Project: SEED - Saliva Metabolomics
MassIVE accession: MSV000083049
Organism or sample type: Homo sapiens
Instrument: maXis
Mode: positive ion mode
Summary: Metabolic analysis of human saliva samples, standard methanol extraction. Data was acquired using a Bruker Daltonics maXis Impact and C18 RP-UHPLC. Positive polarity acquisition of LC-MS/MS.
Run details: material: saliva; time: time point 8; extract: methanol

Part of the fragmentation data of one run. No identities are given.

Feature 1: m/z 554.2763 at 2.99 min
m/z 554.2754 (9999); 213.1194 (5400); 70.0644 (2165); 505.7501 (1218); 155.0801 (1067); 434.2224 (1008); 268.1355 (962); 226.1144 (887); 214.1219 (881); 116.0694 (769); 127.0849 (757); 136.0727 (698); 434.7276 (599); 310.1521 (574); 209.0877 (550); 297.1582 (548); 281.1424 (541); 115.0845 (524).

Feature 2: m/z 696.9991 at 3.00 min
m/z 226.1142 (9999); 70.0644 (4345); 354.1693 (3230); 244.1248 (3130); 155.0780 (3088); 115.0847 (3005); 283.1346 (2925); 157.0944 (2754); 141.0996 (2522); 341.1749 (2419); 127.0845 (2417); 169.0939 (2300); 198.1198 (1964); 451.2201 (1852); 636.3281 (1792); 195.1090 (1716); 243.1396 (1686); 337.1434 (1638).

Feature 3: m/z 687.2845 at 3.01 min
m/z 136.0734 (9999); 249.1555 (7089); 277.1497 (4099); 279.0923 (2639); 248.0835 (2409); 411.1425 (1920); 133.0588 (1606); 251.0985 (1556); 250.1584 (1282); 137.0767 (914); 231.0578 (882); 278.1526 (731); 687.2830 (709); 86.0955 (663); 440.2085 (542); 555.2329 (514); 412.1461 (483); 393.1331 (483).

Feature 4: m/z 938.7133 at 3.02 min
m/z 155.0789 (9999); 786.4026 (8310); 885.1159 (7841); 226.1153 (7709); 885.4491 (6401); 786.0681 (5561); 884.7821 (5517); 786.7384 (5473); 938.7170 (5405); 127.0842 (5234); 885.7860 (3652); 252.1292 (3335); 354.1707 (3078); 380.2225 (2881); 787.0706 (2771); 70.0649 (2534); 297.1503 (2441); 157.0948 (2396).

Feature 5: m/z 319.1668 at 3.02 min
m/z 319.1665 (9999); 110.0700 (1863); 120.0800 (663); 136.0749 (521); 129.1014 (198); 228.9741 (188).

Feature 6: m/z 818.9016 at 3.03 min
m/z 226.1147 (9999); 626.6495 (6401); 155.0788 (6166); 626.9824 (5551); 297.1504 (3779); 127.0847 (3774); 354.1700 (3569); 627.3174 (3364); 745.3478 (2296); 786.4032 (2215); 198.1202 (2163); 70.0648 (1981); 252.1306 (1949); 115.0848 (1893); 349.1801 (1860); 337.1450 (1756); 786.0690 (1688); 244.1255 (1629).

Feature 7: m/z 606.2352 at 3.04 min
m/z 226.1223 (9999); 70.0675 (7607); 86.0981 (7328); 155.0835 (4987); 381.1812 (4145); 115.0889 (3960); 169.1006 (3735); 84.0461 (3696); 127.0887 (3564); 126.0568 (3474); 283.1440 (3203); 148.0618 (2871); 199.0752 (2824); 520.7968 (2810); 354.1797 (2802); 141.1046 (2737); 555.2480 (2571); 266.1524 (2475).

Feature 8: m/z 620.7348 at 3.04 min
m/z 226.1228 (9999); 540.0129 (6186); 70.0670 (5829); 141.1052 (3781); 115.0886 (3676); 283.1450 (3469); 169.0998 (3332); 477.9950 (2959); 157.0999 (2873); 86.0988 (2820); 155.0844 (2773); 195.1162 (2707); 354.1824 (2666); 323.1767 (2663); 84.0462 (2512); 198.1280 (2467); 101.0731 (2282); 297.1618 (2173).

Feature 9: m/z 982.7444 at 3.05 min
m/z 244.1329 (9999); 451.2362 (3320); 226.1218 (2964); 354.1815 (2776); 694.3607 (1770); 885.1464 (1623); 147.0790 (1277); 885.4775 (1273); 786.4273 (1257); 884.8090 (1257); 245.1364 (1254); 747.3876 (1126); 297.1604 (925); 695.3644 (876); 423.2432 (817); 452.2362 (778); 786.7642 (761); 885.8094 (723).

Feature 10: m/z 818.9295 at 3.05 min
m/z 203.1065 (9999); 226.1222 (3847); 155.0843 (3039); 627.0029 (2488); 626.6686 (2265); 354.1812 (2068); 290.1390 (1983); 127.0892 (1948); 627.3373 (1712); 70.0672 (1570); 244.1324 (1429); 451.2355 (1416); 786.0961 (1402); 252.1396 (1296); 297.1617 (1265); 786.4269 (1204); 185.0961 (1131); 582.2617 (1050).

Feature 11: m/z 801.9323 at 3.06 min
m/z 656.3599 (9999); 155.0840 (9159); 656.0245 (7865); 226.1219 (6821); 127.0887 (5620); 451.2711 (5053); 514.2577 (4775); 252.1379 (4763); 656.6944 (4606); 183.1517 (4387); 126.0570 (4250); 349.1922 (4072); 70.0670 (3786); 354.1817 (3689); 195.1162 (3652); 674.3336 (3540); 548.3270 (3188); 514.7584 (2661).

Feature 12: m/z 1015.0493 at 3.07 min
m/z 1015.0488 (9999); 155.0840 (2968); 791.4499 (2175); 548.3266 (1869); 244.1323 (1854); 937.5097 (1595); 938.0089 (1321); 252.1383 (1284); 127.0890 (1177); 792.4532 (1058); 451.2715 (773); 354.1821 (756); 938.5103 (748); 349.1920 (575); 226.1217 (572); 694.3953 (499); 674.3363 (495); 549.3300 (469).

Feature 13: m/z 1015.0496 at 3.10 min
m/z 1015.0482 (9999); 155.0838 (3913); 548.3250 (2447); 791.4503 (1981); 244.1331 (1694); 252.1380 (1470); 127.0888 (1383); 937.5098 (1383); 938.0101 (1247); 792.4527 (926); 451.2709 (819); 349.1913 (803); 549.3268 (693); 938.5143 (674); 365.1495 (620); 694.3972 (511); 674.3339 (489); 888.3827 (422).

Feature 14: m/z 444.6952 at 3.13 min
m/z 136.0776 (9999); 202.0847 (7724); 133.0621 (2531); 185.0575 (1875); 157.0625 (1860); 174.0906 (1180); 365.1488 (1114); 115.0522 (1110); 137.0804 (1099); 320.1274 (1058); 249.1623 (969); 119.0519 (731); 88.0411 (710); 203.0867 (695); 86.0981 (630); 167.0483 (601); 231.0634 (578); 87.0567 (486).

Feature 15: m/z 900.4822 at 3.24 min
m/z 731.4003 (9999); 731.9014 (7299); 732.4019 (3264); 341.1863 (3127); 155.0835 (2308); 514.2559 (2268); 438.2374 (2005); 183.1515 (1616); 226.1221 (1570); 244.1306 (1567); 252.1362 (1343); 126.0571 (1308); 127.0892 (1297); 512.7877 (1273); 682.8793 (1182); 535.2936 (1055); 514.7576 (1012); 349.1897 (983).

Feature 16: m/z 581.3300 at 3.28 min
m/z 279.1371 (9999); 261.1664 (3874); 327.2175 (3454); 309.6933 (3427); 280.1406 (1858); 310.1940 (1843); 214.1326 (1510); 70.0666 (1452); 247.1690 (1378); 358.2200 (1277); 197.1057 (1166); 213.1412 (1028); 195.1153 (924); 424.2711 (817); 299.2228 (812); 295.6958 (809); 529.3183 (734); 544.2823 (688).

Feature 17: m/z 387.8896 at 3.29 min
m/z 327.2179 (9999); 214.1326 (8158); 197.1059 (5795); 299.2224 (4170); 279.1368 (3374); 70.0667 (3347); 215.1353 (1404); 328.2201 (1321); 195.1155 (1230); 266.1522 (1136); 261.1665 (1041); 247.1684 (1025); 126.0558 (928); 110.0729 (789); 309.6940 (789); 198.1071 (729); 311.1878 (655); 169.1002 (645).

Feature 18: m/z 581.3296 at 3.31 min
m/z 279.1371 (9999); 327.2177 (3950); 261.1664 (3886); 309.6930 (3784); 310.1934 (1987); 280.1404 (1822); 70.0666 (1756); 214.1323 (1752); 247.1684 (1405); 358.2193 (1157); 197.1050 (1124); 213.1411 (1099); 295.6966 (858); 424.2705 (823); 195.1159 (812); 299.2225 (770); 529.3181 (753); 544.2820 (670).

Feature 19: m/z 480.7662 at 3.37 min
m/z 279.1361 (9999); 391.2372 (9560); 195.1143 (7436); 376.1894 (6367); 70.0662 (5898); 294.1836 (5878); 389.2204 (5351); 182.1243 (4941); 126.0560 (4880); 363.2420 (4797); 167.1186 (3462); 169.1345 (3227); 181.1162 (2820); 292.1688 (2697); 392.2386 (2644); 460.2946 (2583); 197.1308 (2464); 474.2480 (2361).

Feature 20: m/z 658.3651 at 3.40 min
m/z 279.1356 (9999); 386.7290 (3369); 338.2036 (3154); 435.2562 (2163); 169.1008 (1756); 280.1368 (1590); 387.2340 (1555); 263.1422 (1525); 368.2074 (1366); 394.2115 (1302); 372.7305 (1299); 544.2789 (1260); 338.7071 (1220); 323.1758 (1185); 656.3421 (1150); 226.1206 (1068); 233.1333 (992); 330.1902 (970).

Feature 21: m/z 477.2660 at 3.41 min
m/z 474.2492 (9999); 279.1366 (9042); 446.2525 (7626); 229.1571 (7572); 195.1143 (7197); 70.0669 (5483); 126.0560 (4272); 363.2049 (4094); 460.2585 (3003); 391.2372 (2956); 447.2555 (2705); 475.2509 (2693); 167.1197 (2247); 197.1046 (2153); 432.2632 (2147); 429.2287 (2042); 266.1529 (1947); 405.2521 (1669).

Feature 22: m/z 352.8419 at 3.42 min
m/z 110.0725 (9999); 120.0824 (2600); 225.1001 (2124); 197.1057 (1709); 70.0670 (1446); 277.1434 (1136); 112.0882 (954); 152.0831 (954); 111.0750 (887); 207.0908 (792); 324.1588 (750); 179.0940 (580); 310.1596 (569); 208.0735 (547); 180.0779 (482); 195.0883 (479); 121.0851 (457); 93.0469 (442).

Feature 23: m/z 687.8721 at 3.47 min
m/z 687.8719 (9999); 480.2854 (1700); 229.1573 (1306); 383.2331 (661); 268.1429 (627); 631.3298 (617); 631.8307 (509); 618.3156 (480); 481.2864 (460); 496.7615 (460); 434.2372 (459); 70.0672 (437); 286.1786 (436); 252.1370 (419); 155.0839 (312); 309.6627 (301); 367.2012 (267); 497.2625 (235).

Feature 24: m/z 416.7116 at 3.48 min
m/z 110.0729 (9999); 277.1434 (6332); 120.0818 (6142); 294.1697 (4555); 198.1135 (4165); 395.2200 (3518); 140.0854 (3051); 263.1378 (2580); 212.1120 (2455); 70.0670 (2225); 102.0568 (1808); 278.1464 (1655); 185.1055 (1614); 241.1299 (1335); 314.1444 (1335); 252.1497 (1328); 406.1892 (1238); 258.1585 (1119).

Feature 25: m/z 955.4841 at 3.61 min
m/z 244.1311 (9999); 389.1858 (2420); 147.0777 (1598); 355.1659 (1529); 245.1330 (1393); 632.3082 (1225); 226.1206 (1125); 614.2978 (964); 857.4199 (917); 261.1254 (685); 354.1797 (637); 278.1534 (622); 227.1034 (536); 233.1289 (532); 372.1882 (493); 728.3608 (481); 615.2854 (474); 889.4816 (474).

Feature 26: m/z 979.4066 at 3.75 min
m/z 500.3082 (9999); 203.1402 (9887); 86.0971 (9872); 167.0831 (6835); 582.2553 (6723); 280.1663 (5180); 298.1772 (5097); 697.2785 (4904); 796.3466 (4658); 453.2094 (4375); 185.0941 (3999); 254.1146 (3906); 501.3111 (3442); 244.0948 (3247); 411.2600 (3195); 339.1679 (2912); 609.3293 (2695); 587.3458 (2558).

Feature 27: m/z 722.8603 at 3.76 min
m/z 229.1559 (9999); 355.1639 (2939); 227.1042 (1599); 583.3087 (1225); 230.1587 (1221); 233.1292 (928); 446.2046 (801); 70.0667 (780); 244.1304 (763); 389.1831 (714); 155.0826 (657); 339.2044 (602); 199.1092 (590); 666.2904 (576); 551.2836 (481); 356.1651 (461); 136.0769 (451); 318.1458 (444).

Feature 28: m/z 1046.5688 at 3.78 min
m/z 729.3947 (9999); 1046.5681 (8027); 535.2893 (5034); 730.3972 (4079); 632.3422 (4038); 438.2365 (2153); 536.2927 (1451); 633.3458 (1402); 876.4622 (1311); 609.3414 (1131); 512.2888 (1053); 731.4001 (969); 877.4650 (691); 931.5065 (585); 415.2356 (555); 439.2402 (525); 614.3317 (514); 341.1829 (480).

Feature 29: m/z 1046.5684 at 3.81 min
m/z 729.3942 (9999); 1046.5685 (7807); 535.2889 (4685); 632.3421 (3784); 730.3968 (3584); 438.2358 (2041); 536.2919 (1350); 633.3445 (1337); 876.4618 (1256); 609.3414 (1016); 731.3998 (976); 512.2888 (868); 877.4656 (592); 931.5055 (561); 439.2386 (554); 341.1827 (480); 614.3290 (459); 610.3430 (432).

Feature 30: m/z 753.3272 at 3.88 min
m/z 136.0767 (9999); 248.0893 (3779); 133.0615 (2406); 231.0628 (1711); 279.0984 (1416); 575.2596 (1279); 137.0795 (1205); 575.7614 (1183); 411.1528 (1078); 251.1043 (1076); 570.2796 (947); 230.0784 (853); 277.1439 (681); 213.0512 (667); 393.7053 (636); 728.8160 (636); 86.0970 (600); 334.1674 (591).

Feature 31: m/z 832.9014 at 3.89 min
m/z 229.1559 (9999); 355.1625 (3918); 583.3081 (2135); 227.1044 (2091); 230.1583 (1518); 244.1299 (1262); 389.1816 (1186); 136.0757 (1166); 70.0660 (944); 446.2036 (838); 155.0834 (795); 779.4336 (774); 278.1131 (760); 318.1442 (673); 584.3151 (628); 193.0982 (596); 551.2797 (567); 169.1347 (553).

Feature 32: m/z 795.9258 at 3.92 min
m/z 263.1399 (9999); 585.3030 (6406); 323.1724 (3623); 586.3059 (2182); 264.1430 (1749); 474.2464 (1555); 229.1554 (1474); 226.1187 (1084); 295.1777 (887); 212.1394 (884); 725.3821 (814); 70.0657 (772); 166.0868 (742); 795.9234 (610); 664.8622 (610); 503.7790 (575); 468.2591 (529); 394.2105 (502).

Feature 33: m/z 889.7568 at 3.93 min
m/z 244.1297 (9999); 389.1823 (3435); 355.1619 (2141); 147.0767 (1944); 226.1194 (1742); 245.1323 (1431); 614.2919 (1327); 136.0762 (1177); 227.1037 (1080); 857.4141 (1053); 233.1299 (1007); 261.1240 (920); 632.3034 (758); 278.1513 (740); 390.1847 (707); 486.2363 (587); 728.3632 (539); 886.3704 (519).

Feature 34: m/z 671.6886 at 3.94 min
m/z 263.1391 (9999); 264.1427 (1903); 664.8658 (1876); 573.7922 (1861); 323.1718 (1682); 70.0654 (1545); 212.1392 (1354); 665.3663 (1278); 574.2957 (1247); 226.1185 (965); 295.1779 (882); 585.3032 (859); 622.3187 (803); 252.1354 (676); 496.7572 (576); 574.7998 (554); 448.2325 (525); 268.1419 (523).

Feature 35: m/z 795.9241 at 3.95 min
m/z 263.1402 (9999); 585.3039 (5746); 323.1730 (3005); 794.4077 (2519); 264.1425 (1712); 586.3068 (1700); 212.1416 (1503); 226.1183 (1487); 474.2492 (1472); 197.1030 (1058); 309.6895 (1039); 70.0667 (921); 261.1624 (912); 126.0545 (895); 195.1134 (874); 468.2607 (853); 327.2154 (813); 411.7137 (763).

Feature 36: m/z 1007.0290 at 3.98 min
m/z 1007.0290 (9999); 585.2999 (1380); 263.1386 (1217); 186.0776 (828); 226.1205 (577); 204.0897 (555); 126.0547 (529); 1005.4646 (435); 366.1414 (416); 355.1649 (391); 233.1261 (382); 586.3091 (380); 862.4252 (380); 268.1453 (361); 323.1639 (361); 136.0755 (338); 875.9642 (336); 138.0547 (315).

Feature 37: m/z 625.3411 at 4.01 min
m/z 622.0285 (9999); 623.0294 (2707); 540.0062 (1396); 120.0819 (839); 338.2002 (700); 438.2342 (644); 195.1134 (618); 386.7262 (602); 233.1306 (497); 558.0186 (476); 477.9890 (476); 226.1191 (428); 70.0659 (411); 116.0713 (398); 455.9833 (355); 535.2870 (352); 393.9694 (346); 324.2034 (338).

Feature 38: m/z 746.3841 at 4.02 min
m/z 173.0926 (9999); 696.3709 (6659); 474.2335 (6166); 230.1134 (5966); 323.1721 (3288); 155.0820 (2697); 533.3080 (2527); 697.3736 (2218); 217.1339 (2180); 302.1496 (2018); 136.0754 (1929); 475.2377 (1820); 668.3759 (1756); 127.0872 (1611); 245.1286 (1240); 70.0652 (1071); 505.3104 (973); 462.2735 (969).

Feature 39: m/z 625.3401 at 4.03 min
m/z 622.0273 (9999); 623.0285 (2408); 540.0030 (1171); 558.0156 (408); 625.3383 (399); 477.9860 (330); 475.9950 (319).

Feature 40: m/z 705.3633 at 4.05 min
m/z 225.0989 (9999); 399.2603 (4138); 235.1190 (3676); 705.3604 (3091); 155.0813 (2998); 110.0717 (2644); 372.1664 (2442); 501.2101 (2346); 197.1037 (2020); 614.2875 (1992); 268.1665 (1974); 208.0727 (1838); 136.0755 (1434); 426.2028 (1382); 424.7039 (1147); 217.1333 (1125); 166.0610 (1045); 245.1874 (926).

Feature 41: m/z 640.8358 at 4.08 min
m/z 263.1390 (9999); 333.0630 (2693); 323.1714 (2234); 533.3083 (1863); 264.1419 (1793); 585.3006 (1263); 70.0658 (1164); 505.3138 (1034); 136.0760 (973); 212.1388 (901); 233.1291 (843); 226.1199 (830); 462.2706 (768); 252.1351 (742); 534.3114 (665); 261.1244 (622); 166.0865 (611); 434.2769 (521).

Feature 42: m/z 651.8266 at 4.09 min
m/z 263.1391 (9999); 136.0760 (4314); 233.1285 (3095); 570.2945 (2751); 70.0656 (1659); 570.7980 (1612); 261.1243 (1550); 264.1429 (1308); 585.3044 (1009); 323.1708 (978); 607.2833 (921); 533.3081 (833); 439.2326 (575); 155.0837 (565); 226.1191 (551); 505.3103 (545); 195.1127 (498); 133.0874 (489).

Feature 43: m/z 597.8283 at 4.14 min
m/z 597.8271 (9999); 133.0866 (1231); 437.2350 (1214); 481.2618 (1169); 89.0602 (1080); 393.2096 (1029); 525.2852 (983); 569.3117 (895); 581.3102 (827); 493.2606 (776); 594.3205 (707); 594.8184 (695); 595.3199 (686); 537.2855 (649); 349.1837 (435); 449.2365 (381); 177.1122 (380); 305.1541 (375).

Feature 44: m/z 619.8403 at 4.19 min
m/z 619.8375 (9999); 540.0024 (9070); 477.9878 (4465); 133.0857 (3415); 558.0140 (2776); 455.9859 (2134); 89.0606 (1989); 475.9892 (1816); 393.9716 (1688); 177.1122 (1454); 525.2812 (1242); 437.2349 (1210); 569.3107 (1111); 481.2563 (1074); 331.9510 (1026); 393.2073 (994); 349.1823 (972); 457.9836 (886).

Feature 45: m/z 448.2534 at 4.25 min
m/z 133.0851 (9999); 89.0599 (7861); 437.2336 (5771); 110.0712 (4465); 177.1104 (3899); 405.2100 (3571); 361.1809 (3371); 393.2087 (2881); 349.1827 (2793); 277.0968 (2414); 120.0804 (2226); 438.2402 (2125); 144.0779 (2113); 419.2217 (2088); 435.2186 (1937); 136.0756 (1736); 189.0437 (1736); 207.0530 (1736).

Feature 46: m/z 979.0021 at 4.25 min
m/z 376.1851 (9999); 473.2373 (9833); 667.3428 (8149); 861.4469 (7538); 570.2915 (6796); 596.8090 (4548); 136.0766 (4030); 668.3480 (3430); 862.4446 (3298); 597.3095 (3242); 411.1499 (2744); 474.2410 (2632); 279.1325 (2593); 248.0867 (2199); 279.0977 (2171); 377.1873 (1878); 571.2917 (1808); 195.1122 (1712).

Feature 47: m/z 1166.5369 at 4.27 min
m/z 267.1334 (9999); 136.0756 (9950); 389.1807 (9408); 226.1186 (9164); 1082.4912 (8612); 355.1605 (8090); 614.2903 (8090); 1074.4852 (5576); 1083.4948 (5034); 886.3718 (4836); 1075.4865 (4262); 728.3607 (4248); 517.2406 (3691); 166.0862 (3672); 565.2938 (3481); 265.1180 (3423); 292.1286 (3418); 183.1497 (3200).

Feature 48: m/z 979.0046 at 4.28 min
m/z 473.2383 (9999); 861.4470 (8837); 376.1858 (7646); 667.3440 (6464); 570.2924 (5532); 614.8259 (5239); 136.0755 (4419); 615.3270 (4211); 862.4521 (3554); 596.8091 (3235); 668.3463 (2961); 474.2370 (2885); 517.7716 (2820); 300.1530 (2741); 248.0873 (2358); 566.2981 (2132); 411.1464 (2103); 279.0995 (2085).

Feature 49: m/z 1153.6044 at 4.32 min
m/z 279.1335 (9999); 280.1370 (1451); 1080.0752 (1289); 1079.5745 (1009); 835.4297 (998); 544.2753 (971); 1080.5764 (870); 982.5186 (798); 983.0200 (757); 818.0924 (660); 662.3617 (585); 934.4933 (553); 885.9660 (543); 817.7576 (533); 875.4585 (504); 641.3288 (486); 850.4453 (485); 837.4403 (485).

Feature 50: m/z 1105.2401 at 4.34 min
m/z 473.2378 (9999); 376.1857 (8583); 570.2904 (5981); 861.4453 (5849); 667.3428 (5312); 862.4500 (2800); 279.1339 (2737); 474.2396 (2597); 571.2939 (2098); 377.1890 (1808); 818.0952 (1793); 668.3459 (1594); 714.3782 (1427); 850.4438 (1354); 714.8806 (1277); 875.9594 (1254); 875.4595 (1222); 817.7581 (1210).

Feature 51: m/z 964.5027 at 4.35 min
m/z 376.1861 (9999); 473.2372 (9438); 667.3431 (6137); 861.4463 (4863); 570.2900 (4846); 474.2428 (4624); 279.1345 (3918); 862.4489 (3471); 323.1705 (2849); 668.3425 (2302); 571.2944 (2270); 195.1136 (2236); 302.1478 (1745); 430.2428 (1734); 377.1912 (1640); 167.1188 (1527); 702.3585 (1432); 503.7747 (1373).

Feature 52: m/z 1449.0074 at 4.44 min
m/z 729.3893 (9999); 730.3928 (4062); 535.2858 (3689); 632.3376 (2649); 438.2332 (2113); 614.3275 (1467); 876.4575 (1205); 536.2888 (1064); 731.3950 (976); 633.3411 (884); 1259.3275 (868); 1258.9933 (837); 1259.6636 (659); 877.4597 (592); 420.2222 (529); 615.3292 (526); 439.2369 (524); 341.1823 (504).

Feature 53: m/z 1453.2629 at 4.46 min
m/z 729.3894 (9999); 730.3922 (5161); 535.2855 (4113); 632.3372 (2949); 438.2334 (2489); 536.2885 (1451); 731.3947 (1404); 614.3272 (1400); 633.3403 (1216); 876.4579 (1213); 1259.3268 (860); 1259.6636 (775); 439.2366 (723); 615.3292 (713); 877.4595 (662); 1258.9935 (625); 1259.9982 (571); 420.2228 (517).

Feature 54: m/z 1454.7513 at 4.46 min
m/z 729.3898 (9999); 1454.7560 (4287); 730.3925 (4187); 535.2860 (3623); 632.3378 (2571); 438.2343 (2162); 614.3273 (1426); 536.2883 (1144); 876.4573 (1144); 731.3951 (1100); 633.3407 (1016); 1259.3293 (892); 1258.9926 (731); 1259.6626 (721); 877.4618 (609); 615.3294 (598); 1449.0061 (561); 420.2232 (521).

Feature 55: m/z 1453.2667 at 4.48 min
m/z 729.3905 (9999); 730.3936 (4895); 535.2862 (4399); 632.3380 (2954); 438.2343 (2766); 536.2893 (1514); 614.3275 (1454); 731.3959 (1334); 876.4589 (1215); 633.3408 (1210); 439.2376 (740); 1259.3304 (726); 1259.6653 (712); 877.4622 (665); 615.3306 (660); 420.2234 (605); 341.1816 (592); 1259.9995 (572).

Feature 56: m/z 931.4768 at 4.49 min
m/z 173.0911 (9999); 696.3704 (6396); 230.1142 (4768); 878.4433 (3484); 684.3358 (3222); 155.0827 (2859); 302.1501 (2612); 879.4438 (2469); 900.4584 (2303); 195.1122 (2149); 781.3824 (2101); 587.2819 (2080); 697.3722 (1828); 120.0816 (1792); 212.1037 (1743); 217.1363 (1594); 843.4518 (1586); 274.1567 (1359).

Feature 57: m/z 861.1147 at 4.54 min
m/z 473.2386 (9999); 376.1871 (9496); 696.3702 (9120); 667.3434 (6772); 279.1337 (5527); 570.2905 (5493); 302.1496 (4958); 195.1137 (4069); 697.3705 (3991); 323.1714 (3081); 120.0808 (2971); 668.3580 (2959); 136.0756 (2817); 217.1343 (2707); 474.2447 (2507); 377.1902 (2486); 70.0655 (2483); 533.3073 (2466).

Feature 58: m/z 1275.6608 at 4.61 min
m/z 729.3907 (9999); 1121.9210 (9389); 696.3694 (8871); 1121.5847 (7680); 1122.2537 (6645); 535.2874 (5805); 438.2337 (4719); 1122.5906 (4296); 730.3946 (4023); 697.3733 (3955); 632.3369 (3811); 1121.2522 (3662); 1024.5242 (3347); 1057.2195 (3308); 1018.5349 (2915); 195.1120 (2868); 1056.8832 (2842); 1275.6519 (2771).

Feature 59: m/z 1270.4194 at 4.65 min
m/z 729.3896 (9999); 535.2866 (6015); 438.2346 (4597); 696.3678 (4477); 730.3914 (4140); 632.3369 (3488); 1121.9210 (3264); 1121.5858 (2702); 697.3729 (2394); 1024.5264 (2018); 536.2883 (1955); 1018.5281 (1910); 1122.2527 (1863); 614.3287 (1857); 633.3408 (1598); 302.1492 (1446); 1121.2499 (1434); 1025.5247 (1428).

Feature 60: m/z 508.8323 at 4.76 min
m/z 507.2940 (9999); 133.0858 (2287); 103.0760 (1638); 89.0602 (1546); 147.1034 (1212); 177.1150 (688); 160.0995 (518); 206.1320 (518); 110.0710 (511).

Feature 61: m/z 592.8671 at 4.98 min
m/z 103.0760 (9999); 147.1018 (5444); 177.1117 (4521); 133.0862 (4460); 151.0839 (3325); 89.0603 (3200); 148.1065 (1689); 191.1314 (1448); 558.8198 (1249); 173.0986 (1196); 135.0017 (1018); 591.3290 (986); 199.0954 (944); 451.2549 (934); 140.0970 (881); 175.0979 (881); 136.0756 (839).

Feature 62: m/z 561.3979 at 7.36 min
m/z 561.4013 (9999); 559.3809 (2998).

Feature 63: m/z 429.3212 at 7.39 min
m/z 429.3196 (9999); 311.2987 (1654); 427.2113 (810).

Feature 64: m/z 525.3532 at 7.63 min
m/z 525.3532 (9999); 283.2630 (1326); 199.1350 (740); 80.9495 (437); 447.2883 (437); 389.2523 (401); 313.1984 (391).

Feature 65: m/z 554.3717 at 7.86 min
m/z 554.3723 (9999); 299.1964 (760); 447.2989 (518); 331.2106 (406); 426.3257 (368); 551.6232 (340); 389.2519 (291); 390.2545 (273); 427.8283 (273).

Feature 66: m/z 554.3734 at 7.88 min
m/z 554.3732 (9999); 551.6343 (814); 505.3320 (346).

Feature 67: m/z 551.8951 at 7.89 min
m/z 550.6306 (9999); 551.6293 (3486).

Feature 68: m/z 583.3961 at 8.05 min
m/z 583.3951 (9999); 447.2997 (335); 505.3285 (335); 117.0909 (280); 139.0774 (277); 331.2086 (245).

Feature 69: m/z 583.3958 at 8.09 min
m/z 583.3950 (9999); 389.2493 (410); 447.2913 (356); 331.2144 (302); 117.0897 (182); 135.0039 (171).

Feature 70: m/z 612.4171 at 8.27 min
m/z 612.4149 (9999); 389.2511 (402); 447.2954 (392); 117.0905 (342); 563.3906 (185).

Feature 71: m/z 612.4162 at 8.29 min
m/z 612.4174 (9999); 505.3405 (475); 117.0927 (386); 447.2963 (327); 425.4057 (212); 184.0726 (176); 331.2124 (150).

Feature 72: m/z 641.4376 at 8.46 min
m/z 641.4360 (9999); 389.2540 (243); 621.4467 (208); 99.0819 (202); 638.3975 (195); 175.1320 (190); 126.0569 (183); 104.1084 (174).

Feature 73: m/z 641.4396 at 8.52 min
m/z 641.4371 (9999); 505.3287 (282).

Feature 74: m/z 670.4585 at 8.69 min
m/z 670.4579 (9999); 311.2963 (382); 309.2412 (378); 117.0947 (226); 389.2635 (192); 109.1021 (169); 82.9489 (163).
